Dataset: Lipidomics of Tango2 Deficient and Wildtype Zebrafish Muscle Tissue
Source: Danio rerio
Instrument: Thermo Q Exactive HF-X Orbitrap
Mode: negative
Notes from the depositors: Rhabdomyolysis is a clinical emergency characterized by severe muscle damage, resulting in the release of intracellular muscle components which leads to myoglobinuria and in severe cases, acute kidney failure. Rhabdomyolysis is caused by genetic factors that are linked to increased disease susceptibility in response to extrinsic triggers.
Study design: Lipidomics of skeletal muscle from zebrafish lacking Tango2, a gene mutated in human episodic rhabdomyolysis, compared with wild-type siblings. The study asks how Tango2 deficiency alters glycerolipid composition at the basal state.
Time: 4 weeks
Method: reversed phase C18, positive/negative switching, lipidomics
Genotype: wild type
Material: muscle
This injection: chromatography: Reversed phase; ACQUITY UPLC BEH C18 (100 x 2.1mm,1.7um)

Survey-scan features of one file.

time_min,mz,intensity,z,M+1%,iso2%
16.20,720.4694,4.0e5,-,-,-
16.20,494.1064,3.3e5,-,-,-
16.22,863.5543,1.3e6,-,-,-
16.22,1096.1373,6.7e5,1,71,-
16.22,531.7989,6.5e5,1,42,-
16.22,705.4862,4.6e5,1,61,-
16.24,1554.2290,1.5e6,1,113,47
16.26,324.9900,3.8e5,-,-,-
16.29,535.7942,1.2e6,-,-,-
16.29,829.8788,8.3e5,-,-,-
16.29,301.6896,5.5e5,-,-,-
16.29,631.0474,4.4e5,-,-,-
16.29,815.8636,4.4e5,-,-,-
16.29,733.5169,3.0e5,-,-,-
16.33,319.8172,4.9e5,-,-,-
16.33,695.4669,3.5e5,-,-,-
16.35,864.5481,5.2e5,-,-,-
16.35,561.0511,3.0e5,-,-,-
16.38,878.4987,4.1e5,-,-,-
16.38,301.6682,4.0e5,-,-,-
16.38,872.9267,3.5e5,-,-,-
16.40,863.5044,1.4e6,1,34,-
16.40,830.8824,5.1e5,-,-,-
16.42,863.6271,5.1e5,-,-,-
16.46,885.9415,6.1e5,1,63,-
16.46,722.4862,3.1e5,-,-,-
16.49,861.0551,5.9e5,-,-,-
16.49,793.0660,3.9e5,-,-,-
16.49,227.7953,3.2e5,-,-,-
16.51,390.8706,3.0e5,-,-,-
16.53,218.8666,5.9e5,-,-,-
16.53,809.0995,3.9e5,-,-,-
16.58,863.5281,1.9e6,-,-,-
16.58,301.6754,5.1e5,-,-,-
16.58,839.0839,4.9e5,-,-,-
16.58,532.7998,3.0e5,-,-,-
16.58,216.9888,3.0e5,-,-,-
16.62,473.2832,3.3e5,-,-,-
16.67,1138.1871,4.6e5,1,97,-
16.67,923.1640,3.3e5,-,-,-
16.69,729.4900,3.0e5,-,-,-
16.71,293.1792,8.7e5,-,-,-
16.76,540.7893,3.5e5,-,-,-
16.76,1406.0054,3.0e5,-,-,-
16.78,1622.2947,1.3e6,1,111,67
16.78,857.9106,4.5e5,-,-,-
16.78,1365.9801,4.0e5,-,-,-
16.80,872.9273,4.9e5,-,-,-
16.80,697.4822,3.8e5,-,-,-
16.80,540.0371,3.4e5,-,-,-
16.80,248.9731,3.2e5,-,-,-
16.80,732.5093,3.0e5,-,-,-
16.82,339.1999,3.9e5,-,-,-
16.84,913.9740,4.1e5,-,-,-
16.87,871.9255,7.6e5,-,-,-
16.87,864.5145,5.3e5,-,-,-
16.87,855.0928,4.1e5,-,-,-
16.87,725.6426,4.0e5,-,-,-
16.87,791.4685,3.8e5,-,-,-
16.87,351.9941,3.1e5,-,-,-
16.89,1027.8687,5.3e5,-,-,-
16.91,745.6111,1.1e6,-,-,-
16.91,704.4758,5.2e5,-,-,-
16.91,1445.9506,3.2e5,-,-,-
16.93,218.8559,6.1e5,-,-,-
16.93,735.5844,5.4e5,-,-,-
16.93,862.5249,4.7e5,-,-,-
16.93,266.1513,3.5e5,-,-,-
16.93,867.0843,3.1e5,-,-,-
16.96,927.9899,4.8e5,1,69,-
17.00,207.1388,5.3e5,-,-,-
17.00,610.0361,3.0e5,-,-,-
17.04,863.5322,1.8e6,-,-,-
17.04,862.5799,9.4e5,-,-,-
17.04,839.0887,5.7e5,-,-,-
17.04,866.1234,3.2e5,-,-,-
17.07,863.4994,8.6e5,-,-,-
17.07,309.1739,4.1e5,-,-,-
17.07,341.0030,3.8e5,-,-,-
17.07,218.8688,3.5e5,-,-,-
17.09,553.8405,7.5e5,1,44,-
17.09,266.9863,3.0e5,-,-,-
17.11,218.8604,7.5e5,-,-,-
17.11,1472.9729,3.2e5,-,-,-
17.15,311.1686,5.3e5,-,-,-
17.15,861.0554,4.0e5,-,-,-
17.18,729.6180,9.3e5,-,-,-
17.20,746.6145,6.2e5,-,-,-
17.20,717.4873,4.3e5,-,-,-
17.20,886.9432,4.2e5,-,-,-
17.20,1028.8710,4.2e5,-,-,-
17.20,320.9964,3.1e5,-,-,-
17.22,701.5138,5.8e5,-,-,-
17.22,913.9730,5.1e5,-,-,-
17.24,861.6220,3.8e5,-,-,-
17.24,732.5090,3.7e5,-,-,-
17.27,325.1842,6.4e5,-,-,-
17.27,745.4824,6.4e5,1,53,-
17.27,730.6206,5.0e5,-,-,-
17.27,249.9779,4.5e5,-,-,-
17.27,695.4673,3.8e5,-,-,-
17.29,1445.9496,3.3e5,-,-,-
17.31,539.7883,1.2e6,-,-,-
17.31,353.0030,3.1e5,-,-,-
17.33,1497.9781,3.5e5,-,-,-
17.33,733.5166,3.4e5,-,-,-
17.36,723.4994,5.0e5,-,-,-
17.38,899.9574,4.1e5,-,-,-
17.38,1691.3635,3.7e5,-,-,-
17.38,353.2004,3.0e5,-,-,-
17.40,494.1061,5.8e5,-,-,-
17.40,332.9969,3.3e5,-,-,-
17.42,863.5278,1.8e6,-,-,-
17.42,405.0155,3.7e5,-,-,-
17.42,415.0168,3.1e5,-,-,-
17.45,301.6882,4.8e5,-,-,-
17.45,223.0282,3.0e5,-,-,-
17.47,731.5047,6.6e5,-,-,-
17.47,492.1095,5.9e5,-,-,-
17.47,631.0483,3.7e5,-,-,-
17.47,923.1640,3.2e5,-,-,-
17.49,863.5915,4.8e5,-,-,-
17.51,823.0575,3.8e5,-,-,-
17.51,673.4838,3.7e5,-,-,-
17.54,227.7954,3.1e5,-,-,-
17.58,218.8553,4.5e5,-,-,-
17.58,599.0497,3.6e5,-,-,-
17.58,725.5151,3.0e5,-,-,-
17.60,225.7983,4.8e5,-,-,-
17.63,747.4979,1.5e6,-,-,-
17.63,204.9401,6.5e5,-,-,-
17.63,202.9394,4.1e5,-,-,-
17.63,867.0852,3.6e5,-,-,-
17.65,862.6108,1.7e6,-,-,-
17.65,301.6744,5.7e5,-,-,-
17.65,811.5326,3.3e5,-,-,-
17.67,838.5569,3.3e5,-,-,-
17.67,412.8524,3.3e5,-,-,-
17.70,863.5530,1.1e6,-,-,-
17.70,720.4699,4.7e5,-,-,-
17.72,836.5471,1.1e6,-,-,-
17.72,697.4820,3.3e5,-,-,-
17.74,864.5326,5.6e5,-,-,-
17.74,301.6917,3.7e5,-,-,-
17.74,786.5305,3.7e5,-,-,-
17.77,810.5304,4.3e5,-,-,-
17.81,863.5288,1.7e6,-,-,-
17.81,748.5022,8.3e5,1,64,-
17.81,856.5160,4.8e5,1,67,-
17.81,699.4995,4.1e5,-,-,-
17.81,695.4678,3.3e5,-,-,-
17.84,218.8683,4.9e5,-,-,-
17.84,862.5264,4.0e5,-,-,-
17.84,732.5090,3.0e5,-,-,-
17.86,862.6353,1.2e6,1,35,-
17.86,837.5493,5.5e5,-,-,-
17.86,878.4987,5.5e5,-,-,-
17.89,539.0311,3.2e5,-,-,-
17.91,791.4687,4.2e5,-,-,-
17.91,856.5669,3.2e5,-,-,-
17.96,218.8591,1.4e6,-,-,-
17.96,746.4858,3.1e5,-,-,-
18.03,299.9188,4.9e5,-,-,-
18.03,558.0388,3.4e5,-,-,-
18.03,415.0167,3.2e5,-,-,-
18.08,862.5943,1.5e6,1,36,-
18.08,793.0672,3.6e5,-,-,-
18.15,852.5744,4.0e5,-,-,-
18.15,830.5945,4.0e5,-,-,-
18.17,218.8664,6.0e5,-,-,-
18.17,223.8392,3.6e5,-,-,-
18.19,790.5427,1.2e6,1,37,-
18.19,828.5779,6.4e5,-,-,-
18.19,744.5572,6.4e5,-,-,-
18.19,742.5396,6.3e5,-,-,-
18.19,800.5469,5.5e5,-,-,-
18.19,824.5467,5.1e5,-,-,-
18.19,885.5519,4.6e5,-,-,-
18.19,832.6113,4.1e5,-,-,-
18.22,850.5651,1.1e6,-,-,-
18.22,764.5238,5.0e5,-,-,-
18.22,826.5615,5.0e5,-,-,-
18.22,481.2365,3.3e5,-,-,-
18.22,883.5387,3.3e5,-,-,-
18.26,802.5637,6.6e5,-,-,-
18.26,745.5615,4.2e5,-,-,-
18.26,878.5956,3.4e5,-,-,-
18.26,395.0102,3.0e5,-,-,-
18.28,804.5779,1.3e6,1,35,-
18.28,762.5095,4.8e5,-,-,-
18.31,301.6737,4.8e5,-,-,-
18.31,488.1867,3.3e5,-,-,-
18.31,225.7984,3.2e5,-,-,-
18.33,778.5623,4.2e5,-,-,-
18.35,862.6268,1.4e6,-,-,-
18.38,851.5655,5.9e5,-,-,-
18.38,540.0368,4.1e5,-,-,-
18.43,864.5386,5.9e5,-,-,-
18.43,861.0548,4.4e5,-,-,-
18.43,415.0167,3.7e5,-,-,-
18.50,218.8546,4.2e5,-,-,-
18.52,612.0387,3.6e5,-,-,-
18.54,431.0115,3.7e5,-,-,-
18.57,301.6897,6.7e5,-,-,-
18.64,907.1921,3.1e5,-,-,-
18.66,599.0493,3.9e5,-,-,-
18.74,863.5575,1.1e6,-,-,-
18.74,558.0389,3.1e5,-,-,-
18.74,923.1645,3.0e5,-,-,-
18.83,218.8635,7.7e5,-,-,-
18.86,218.9796,3.2e5,-,-,-
18.88,862.5917,1.5e6,1,38,-
18.91,218.8592,1.2e6,-,-,-
18.93,561.0512,3.1e5,-,-,-
19.03,863.5469,1.4e6,1,35,-
19.03,923.1638,4.6e5,-,-,-
19.03,862.5470,4.2e5,-,-,-
19.03,599.0484,3.5e5,-,-,-
19.13,540.0372,3.5e5,-,-,-
19.13,680.0286,3.2e5,-,-,-
19.15,235.9259,3.2e5,-,-,-
19.18,218.8677,7.0e5,-,-,-
19.18,207.1388,3.9e5,-,-,-
19.20,218.8589,5.8e5,-,-,-
19.20,809.0996,3.3e5,-,-,-
19.28,1765.9538,4.2e5,-,-,-
19.30,347.0283,3.2e5,-,-,-
19.30,405.0152,3.1e5,-,-,-
19.33,862.6128,1.8e6,-,-,-
19.33,861.6191,4.2e5,-,-,-
19.38,878.0788,4.3e5,-,-,-
19.38,539.0307,3.1e5,-,-,-
19.45,301.6888,5.3e5,-,-,-
19.45,862.5265,4.9e5,-,-,-
19.45,793.0655,3.1e5,-,-,-
19.48,861.6014,4.1e5,-,-,-
19.48,440.9959,3.5e5,-,-,-
19.50,863.5971,5.9e5,-,-,-
19.57,864.5190,5.2e5,-,-,-
19.57,610.0373,3.3e5,-,-,-
19.62,218.8636,1.4e6,-,-,-
19.62,207.1387,3.3e5,-,-,-
19.70,911.1465,3.4e5,-,-,-
19.70,907.1918,3.3e5,-,-,-
19.74,863.5217,1.7e6,-,-,-
